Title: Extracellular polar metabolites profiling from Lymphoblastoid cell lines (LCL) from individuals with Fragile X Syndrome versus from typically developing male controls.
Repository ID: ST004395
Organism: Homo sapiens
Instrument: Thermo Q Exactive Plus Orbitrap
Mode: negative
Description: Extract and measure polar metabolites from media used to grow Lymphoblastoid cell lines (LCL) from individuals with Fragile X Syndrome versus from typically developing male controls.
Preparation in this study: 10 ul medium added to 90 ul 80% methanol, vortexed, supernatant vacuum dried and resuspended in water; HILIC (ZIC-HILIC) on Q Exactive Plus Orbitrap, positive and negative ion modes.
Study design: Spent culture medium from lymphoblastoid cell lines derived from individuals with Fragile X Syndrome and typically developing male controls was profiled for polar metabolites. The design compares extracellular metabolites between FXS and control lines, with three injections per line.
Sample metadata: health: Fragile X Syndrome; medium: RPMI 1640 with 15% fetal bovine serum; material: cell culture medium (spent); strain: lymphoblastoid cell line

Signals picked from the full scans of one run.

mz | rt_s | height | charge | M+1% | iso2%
227.997 | 221 | 8.4e4 | - | - | -
73.016 | 221 | 6.0e4 | - | - | -
231.006 | 221 | 5.2e4 | - | - | -
219.175 | 222 | 6.5e4 | - | - | -
193.061 | 222 | 5.2e4 | - | - | -
357.101 | 222 | 4.3e4 | - | - | -
194.045 | 224 | 2.7e5 | - | - | -
136.998 | 224 | 7.5e4 | - | - | -
255.992 | 224 | 5.9e4 | - | - | -
113.023 | 224 | 4.3e4 | - | - | -
123.066 | 225 | 8.0e4 | - | - | -
199.081 | 225 | 6.0e4 | - | - | -
127.014 | 225 | 5.1e4 | - | - | -
135.944 | 225 | 4.7e4 | - | - | -
204.052 | 225 | 4.6e4 | - | - | -
106.043 | 226 | 8.3e4 | - | - | -
219.088 | 226 | 7.3e4 | - | - | -
108.044 | 226 | 6.9e4 | - | - | -
118.926 | 226 | 6.3e4 | - | - | -
141.020 | 226 | 5.8e4 | - | - | -
131.060 | 226 | 5.3e4 | - | - | -
103.998 | 226 | 4.6e4 | - | - | -
120.032 | 226 | 4.3e4 | - | - | -
117.020 | 228 | 1.8e5 | - | - | -
106.036 | 228 | 8.1e4 | - | - | -
213.185 | 228 | 7.7e4 | - | - | -
195.067 | 228 | 7.5e4 | - | - | -
126.030 | 228 | 7.2e4 | - | - | -
152.001 | 228 | 7.1e4 | - | - | -
126.055 | 228 | 5.7e4 | - | - | -
125.071 | 228 | 5.6e4 | - | - | -
192.077 | 228 | 5.6e4 | - | - | -
188.082 | 228 | 5.3e4 | - | - | -
107.060 | 228 | 4.4e4 | - | - | -
217.109 | 228 | 4.4e4 | - | - | -
150.055 | 229 | 3.8e5 | - | - | -
345.126 | 229 | 1.6e5 | 1 | 18 | -
138.055 | 229 | 1.4e5 | - | - | -
134.912 | 229 | 5.6e4 | - | - | -
194.056 | 229 | 5.4e4 | - | - | -
137.054 | 229 | 5.3e4 | - | - | -
178.025 | 229 | 5.0e4 | - | - | -
267.992 | 230 | 9.1e4 | - | - | -
94.003 | 231 | 2.1e5 | - | - | -
212.002 | 231 | 1.0e5 | - | - | -
281.089 | 231 | 1.0e5 | 1 | 8 | -
100.998 | 231 | 8.4e4 | - | - | -
102.055 | 231 | 5.2e4 | - | - | -
151.014 | 231 | 4.8e4 | - | - | -
213.051 | 232 | 7.1e4 | - | - | -
164.034 | 232 | 4.4e4 | - | - | -
136.998 | 234 | 7.4e4 | - | - | -
166.050 | 235 | 3.0e5 | - | - | -
193.072 | 235 | 1.3e5 | - | - | -
84.027 | 235 | 1.0e5 | - | - | -
123.030 | 235 | 9.6e4 | - | - | -
149.082 | 235 | 9.4e4 | - | - | -
147.055 | 235 | 8.9e4 | - | - | -
124.014 | 235 | 7.4e4 | - | - | -
180.041 | 235 | 7.1e4 | - | - | -
257.078 | 235 | 6.6e4 | - | - | -
181.051 | 235 | 6.2e4 | - | - | -
96.044 | 235 | 6.2e4 | - | - | -
124.059 | 235 | 6.0e4 | - | - | -
352.106 | 235 | 5.9e4 | - | - | -
201.041 | 235 | 5.6e4 | - | - | -
220.084 | 235 | 5.6e4 | - | - | -
119.048 | 235 | 5.3e4 | - | - | -
226.092 | 235 | 5.2e4 | - | - | -
215.057 | 235 | 5.1e4 | - | - | -
179.988 | 235 | 4.7e4 | - | - | -
250.085 | 235 | 4.7e4 | - | - | -
245.115 | 235 | 4.6e4 | - | - | -
245.079 | 235 | 4.4e4 | - | - | -
224.057 | 235 | 4.2e4 | - | - | -
252.088 | 237 | 9.1e4 | - | - | -
92.013 | 237 | 5.7e4 | - | - | -
192.048 | 237 | 5.0e4 | - | - | -
320.074 | 238 | 4.2e4 | - | - | -
234.100 | 239 | 4.4e4 | - | - | -
242.013 | 241 | 2.1e5 | 1 | 10 | 3
255.089 | 241 | 1.8e5 | - | - | -
179.034 | 241 | 1.0e5 | - | - | -
181.994 | 241 | 6.1e4 | - | - | -
186.040 | 242 | 1.2e5 | - | - | -
211.061 | 242 | 1.0e5 | - | - | -
100.998 | 242 | 7.5e4 | - | - | -
141.029 | 242 | 6.8e4 | - | - | -
149.071 | 242 | 6.5e4 | - | - | -
121.003 | 242 | 5.8e4 | - | - | -
186.066 | 242 | 4.5e4 | - | - | -
192.077 | 242 | 4.5e4 | - | - | -
195.067 | 242 | 4.3e4 | - | - | -
259.095 | 242 | 4.2e4 | - | - | -
216.052 | 242 | 4.2e4 | - | - | -
117.020 | 244 | 1.9e5 | - | - | -
97.003 | 244 | 1.0e5 | - | - | -
214.109 | 244 | 8.1e4 | - | - | -
119.035 | 244 | 7.3e4 | - | - | -
178.072 | 244 | 6.9e4 | - | - | -
